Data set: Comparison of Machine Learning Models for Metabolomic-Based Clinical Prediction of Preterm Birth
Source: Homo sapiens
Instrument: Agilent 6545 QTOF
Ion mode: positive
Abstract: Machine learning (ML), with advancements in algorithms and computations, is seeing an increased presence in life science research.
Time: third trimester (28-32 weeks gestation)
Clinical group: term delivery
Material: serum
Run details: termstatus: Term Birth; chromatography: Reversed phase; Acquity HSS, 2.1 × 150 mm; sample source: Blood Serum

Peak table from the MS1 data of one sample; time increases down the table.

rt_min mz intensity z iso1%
4.41 235.070 7.2e2 - -
4.41 377.176 4.2e2 - -
4.41 442.240 3.7e2 - -
4.41 438.740 3.2e2 - -
4.42 486.281 7.7e2 - -
4.42 497.774 7.4e2 - -
4.42 666.381 5.1e2 - -
4.42 183.101 8.1e2 - -
4.42 109.101 5.3e2 - -
4.42 739.329 4.1e2 2 83
4.42 252.067 3.9e2 - -
4.42 294.691 3.8e2 - -
4.42 300.180 3.6e2 - -
4.43 303.166 6.6e2 - -
4.43 69.070 5.4e2 - -
4.43 380.253 3.9e2 - -
4.43 609.790 3.2e2 - -
4.43 169.120 7.3e2 - -
4.43 231.090 5.3e2 - -
4.43 289.154 4.4e2 - -
4.44 989.564 1.3e3 - -
4.44 750.384 4.8e2 - -
4.44 265.104 4.7e2 - -
4.44 528.793 3.8e2 - -
4.44 428.256 3.3e2 - -
4.45 475.290 9.3e2 2 55
4.45 506.277 8.5e2 2 59
4.45 892.512 6.5e2 - -
4.45 663.381 6.1e2 - -
4.45 269.099 3.7e2 - -
4.45 420.732 3.3e2 - -
4.45 616.343 4.5e2 - -
4.45 747.418 4.4e2 - -
4.45 253.154 4.4e2 - -
4.45 486.782 3.8e2 - -
4.45 516.758 3.6e2 - -
4.45 279.120 3.1e2 - -
4.46 749.381 1.3e3 - -
4.46 191.068 9.2e2 - -
4.46 584.325 3.8e2 - -
4.46 193.084 1.4e3 - -
4.46 257.099 6.9e2 - -
4.47 258.131 9.8e2 - -
4.47 990.567 6.6e2 - -
4.47 512.287 3.9e2 - -
4.47 765.438 3.8e2 - -
4.47 893.515 3.7e2 - -
4.47 251.089 3.6e2 - -
4.47 476.303 1.1e3 - -
4.47 505.272 4.2e2 - -
4.47 222.110 3.9e2 - -
4.47 212.118 3.4e2 - -
4.48 285.130 7.8e2 - -
4.48 483.789 3.5e2 - -
4.48 875.504 9.6e2 - -
4.48 731.408 4.9e2 - -
4.48 204.099 4.1e2 - -
4.48 148.073 3.3e2 - -
4.48 433.280 3.2e2 - -
4.49 255.119 9.4e2 - -
4.49 407.224 8.8e2 - -
4.49 126.091 5.1e2 - -
4.49 240.180 3.8e2 - -
4.49 115.960 3.5e2 - -
4.50 341.216 8.1e2 - -
4.50 179.068 7.4e2 - -
4.50 286.200 4.9e2 - -
4.50 494.274 4.6e2 - -
4.50 583.824 4.5e2 - -
4.50 254.136 9.2e2 - -
4.50 232.153 4.2e2 - -
4.51 344.194 9.7e2 - -
4.51 185.128 6.5e2 - -
4.51 258.242 6.4e2 - -
4.51 120.081 3.9e2 - -
4.51 329.156 3.2e2 - -
4.52 552.806 1.5e3 1 30
4.52 156.081 1.3e3 - -
4.52 175.075 7.7e2 - -
4.52 542.315 5.1e2 - -
4.52 927.527 3.8e2 - -
4.52 289.154 3.6e2 - -
4.52 608.340 1.8e3 - -
4.52 848.487 9.2e2 1 52
4.52 562.313 6.0e2 - -
4.52 504.279 4.8e2 - -
4.52 560.807 4.8e2 - -
4.53 511.287 7.7e2 - -
4.53 207.099 5.4e2 - -
4.53 569.321 3.3e2 - -
4.53 101.059 4.6e2 - -
4.53 694.380 4.0e2 - -
4.53 221.078 3.5e2 - -
4.53 167.013 3.1e2 - -
4.54 857.487 4.5e2 - -
4.54 260.155 4.1e2 - -
4.54 191.029 3.5e2 - -
4.54 69.495 3.3e2 - -
4.54 192.100 1.5e3 - -
4.54 553.308 1.1e3 - -
